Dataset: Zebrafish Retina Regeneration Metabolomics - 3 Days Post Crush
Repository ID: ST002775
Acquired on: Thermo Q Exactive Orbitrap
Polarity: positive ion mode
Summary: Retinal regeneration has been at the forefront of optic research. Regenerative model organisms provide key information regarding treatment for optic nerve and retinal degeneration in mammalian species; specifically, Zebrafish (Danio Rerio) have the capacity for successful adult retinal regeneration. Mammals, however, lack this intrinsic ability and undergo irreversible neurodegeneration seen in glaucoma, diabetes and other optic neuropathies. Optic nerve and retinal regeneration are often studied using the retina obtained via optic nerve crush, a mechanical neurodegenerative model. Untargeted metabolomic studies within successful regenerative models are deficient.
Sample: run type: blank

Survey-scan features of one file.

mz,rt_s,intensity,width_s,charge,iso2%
172.141,90,3.1e4,6,-,-
255.003,90,2.9e4,5,-,-
335.125,91,3.7e4,17,-,-
91.114,91,3.5e4,20,-,-
141.138,92,3.7e4,35,-,-
202.143,92,3.2e4,10,-,-
210.133,94,3.7e4,5,-,-
215.990,95,7.2e4,4,-,-
163.123,95,3.4e4,10,-,-
482.404,96,3.8e4,14,-,-
217.101,96,3.3e4,14,-,-
200.946,96,3.1e4,9,-,-
148.993,97,4.8e4,120,-,-
308.861,97,3.9e4,35,-,-
210.170,97,3.4e4,9,-,-
122.060,97,3.3e4,17,-,-
127.073,98,4.6e4,60,-,-
156.113,98,3.8e4,35,-,-
281.842,98,3.5e4,16,-,-
215.990,99,7.5e4,5,-,-
123.080,99,3.4e4,10,-,-
137.107,100,5.9e4,6,-,-
200.200,100,3.9e4,23,-,-
224.149,100,3.7e4,8,-,-
478.865,100,3.5e4,25,-,-
179.091,100,3.0e4,6,-,-
212.149,101,3.4e4,13,-,-
173.117,102,3.4e4,22,-,-
153.091,103,6.7e4,37,-,-
154.122,103,4.0e4,15,-,-
154.086,103,3.8e4,6,-,-
71.086,103,3.1e4,14,-,-
283.839,104,3.5e4,9,-,-
193.107,104,3.4e4,17,-,-
187.133,104,3.0e4,14,-,-
215.990,105,7.1e4,9,-,-
127.074,105,5.0e4,122,-,-
116.948,105,4.5e4,136,-,-
191.127,105,3.9e4,51,-,-
229.023,105,3.6e4,5,-,-
